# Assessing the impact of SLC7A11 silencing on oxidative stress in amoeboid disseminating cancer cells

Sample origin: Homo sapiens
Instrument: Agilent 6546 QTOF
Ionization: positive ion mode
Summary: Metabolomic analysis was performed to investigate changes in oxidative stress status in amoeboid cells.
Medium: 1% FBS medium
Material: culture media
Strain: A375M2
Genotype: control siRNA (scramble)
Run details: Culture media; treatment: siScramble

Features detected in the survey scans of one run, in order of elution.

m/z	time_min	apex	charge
1344.348	8.08	7.0e3	-
1482.362	8.08	7.0e3	-
436.114	8.10	2.4e4	-
259.105	8.10	1.6e4	-
160.021	8.10	1.5e4	-
230.046	8.10	1.4e4	-
313.083	8.10	1.3e4	-
260.089	8.10	1.2e4	-
433.135	8.16	2.9e4	1
184.041	8.16	2.4e4	-
1306.902	8.16	2.0e4	1
440.140	8.16	1.6e4	-
331.112	8.16	1.4e4	-
1307.900	8.16	1.3e4	-
436.386	8.16	1.1e4	-
580.179	8.16	6.3e3	1
185.036	8.18	1.4e4	-
142.031	8.18	8.7e3	-
600.190	8.28	7.0e3	-
261.073	8.28	6.6e3	-
1526.465	8.28	6.3e3	-
1523.967	8.31	2.5e4	2
201.076	8.33	4.9e4	-
870.269	8.33	4.5e4	-
130.049	8.33	3.2e4	-
872.330	8.33	1.2e4	-
1305.404	8.33	6.8e3	-
148.063	8.33	6.4e3	-
306.096	8.35	4.8e4	-
289.087	8.35	4.1e4	-
202.051	8.35	2.1e4	-
289.069	8.35	1.0e4	-
304.093	8.35	9.2e3	-
868.266	8.35	7.2e3	1
186.057	8.36	2.7e4	1
909.217	8.36	2.7e4	1
418.370	8.36	1.5e4	2
1482.364	8.36	1.4e4	1
160.041	8.36	1.4e4	-
129.065	8.36	1.3e4	-
418.520	8.36	1.2e4	3
131.037	8.36	1.1e4	-
1000.311	8.36	1.0e4	1
1328.377	8.36	9.4e3	1
1344.349	8.36	9.1e3	1
1483.362	8.36	6.4e3	1
262.076	8.36	6.2e3	-
372.123	8.38	4.3e4	-
259.094	8.38	3.8e4	-
185.036	8.38	3.0e4	1
853.259	8.38	2.2e4	1
1047.232	8.38	1.9e4	1
1288.390	8.38	1.7e4	1
139.031	8.38	1.4e4	-
1085.180	8.38	1.3e4	1
418.470	8.38	1.1e4	3
457.119	8.38	1.0e4	-
418.420	8.38	9.8e3	3
1069.210	8.38	9.3e3	-
474.086	8.40	4.8e4	1
135.054	8.40	2.6e4	-
615.166	8.40	2.4e4	1
187.052	8.40	2.2e4	-
875.240	8.40	1.6e4	1
293.081	8.40	1.5e4	1
266.094	8.40	1.3e4	-
1029.222	8.40	1.1e4	-
835.250	8.40	1.0e4	-
215.047	8.40	9.1e3	-
418.548	8.40	8.6e3	3
418.495	8.40	8.0e3	3
1051.202	8.40	7.6e3	-
416.126	8.40	6.4e3	-
650.048	8.41	4.8e4	1
327.152	8.41	2.9e4	1
173.079	8.41	2.9e4	-
587.162	8.41	1.3e4	-
418.396	8.41	1.2e4	2
281.097	8.41	1.1e4	-
418.446	8.41	1.0e4	2
891.207	8.41	9.6e3	-
1067.170	8.41	8.1e3	-
141.047	8.41	8.1e3	-
737.123	8.41	7.3e3	-
281.076	8.41	7.0e3	-
291.132	8.41	6.9e3	-
632.037	8.43	1.7e4	-
456.076	8.43	1.5e4	-
197.988	8.43	1.3e4	-
144.100	8.43	1.2e4	-
100.111	8.43	1.1e4	-
462.091	8.43	7.3e3	-
321.149	8.43	7.1e3	-
142.085	8.43	7.1e3	-
229.153	8.45	3.0e4	1
297.139	8.45	2.2e4	-
169.132	8.45	1.3e4	-
188.090	8.45	9.8e3	-
215.137	8.45	6.9e3	-
547.170	8.45	6.2e3	-
275.158	8.46	1.0e4	-
915.225	8.46	8.6e3	1
859.265	8.46	8.1e3	-
121.990	8.46	6.9e3	-
883.278	8.48	4.4e4	1
877.275	8.48	3.0e4	1
480.096	8.48	2.8e4	1
177.062	8.48	2.6e4	-
106.039	8.48	2.4e4	-
635.351	8.48	2.1e4	3
905.260	8.48	1.8e4	1
397.205	8.48	1.6e4	-
140.001	8.48	1.2e4	-
832.015	8.48	1.1e4	1
899.254	8.48	1.1e4	1
119.035	8.48	1.0e4	-
941.528	8.48	1.0e4	2
379.195	8.48	9.8e3	-
582.330	8.48	9.5e3	1
178.070	8.48	9.3e3	-
132.042	8.48	9.2e3	-
921.229	8.48	8.3e3	1
1097.190	8.48	8.2e3	1
579.196	8.48	8.1e3	1
107.048	8.48	7.4e3	-
121.083	8.48	7.1e3	-
662.068	8.48	6.4e3	-
656.054	8.50	2.9e4	1
635.347	8.50	1.9e4	3
125.539	8.50	1.3e4	-
290.100	8.50	1.2e4	1
148.049	8.50	1.2e4	-
195.111	8.50	1.1e4	-
486.106	8.50	9.5e3	-
269.111	8.50	9.2e3	-
640.082	8.50	9.0e3	-
255.132	8.50	8.7e3	-
155.080	8.50	8.7e3	-
317.073	8.50	7.8e3	-
138.090	8.50	7.7e3	-
267.094	8.50	7.4e3	-
869.963	8.50	7.3e3	-
496.162	8.50	7.2e3	-
108.054	8.50	7.1e3	-
618.105	8.50	7.1e3	-
277.113	8.51	3.8e4	1
306.188	8.51	1.9e4	-
349.136	8.51	8.8e3	-
293.108	8.53	1.6e4	1
329.079	8.53	1.3e4	-
480.164	8.53	1.2e4	-
242.098	8.53	1.0e4	-
678.035	8.53	6.9e3	-
267.090	8.53	6.5e3	-
363.112	8.53	6.1e3	-
103.053	8.55	2.9e4	-
293.042	8.55	1.2e4	-
672.027	8.55	1.1e4	-
469.004	8.55	1.1e4	-
323.132	8.55	9.9e3	-
826.010	8.55	7.9e3	-
345.114	8.55	7.4e3	-
687.997	8.55	6.4e3	-
236.898	8.56	2.1e4	-
212.145	8.56	1.9e4	-
180.928	8.56	1.4e4	1
298.868	8.56	8.1e3	-
246.932	8.56	7.0e3	-
469.149	8.58	3.9e4	1
198.939	8.58	1.5e4	-
349.108	8.58	1.3e4	-
140.949	8.58	9.5e3	-
300.164	8.58	9.3e3	-
218.938	8.58	9.1e3	-
212.072	8.60	4.4e4	1
491.130	8.60	2.9e4	1
116.070	8.60	2.6e4	-
275.105	8.60	2.6e4	-
428.825	8.60	1.4e4	-
297.085	8.60	1.3e4	-
450.154	8.60	1.2e4	-
417.171	8.60	1.1e4	-
374.139	8.60	1.1e4	-
333.150	8.60	9.7e3	-
110.059	8.60	8.2e3	-
252.142	8.60	7.8e3	-
235.117	8.60	7.3e3	-
116.940	8.61	2.2e4	-
176.969	8.61	2.2e4	-
102.925	8.61	2.1e4	-
143.080	8.61	2.0e4	-
132.101	8.61	1.9e4	-
586.101	8.61	1.9e4	1
181.095	8.61	1.8e4	-
907.201	8.61	1.7e4	1
156.064	8.61	1.4e4	-
427.088	8.61	1.4e4	-
361.078	8.61	1.3e4	-
335.103	8.61	1.2e4	-
450.100	8.61	1.2e4	-
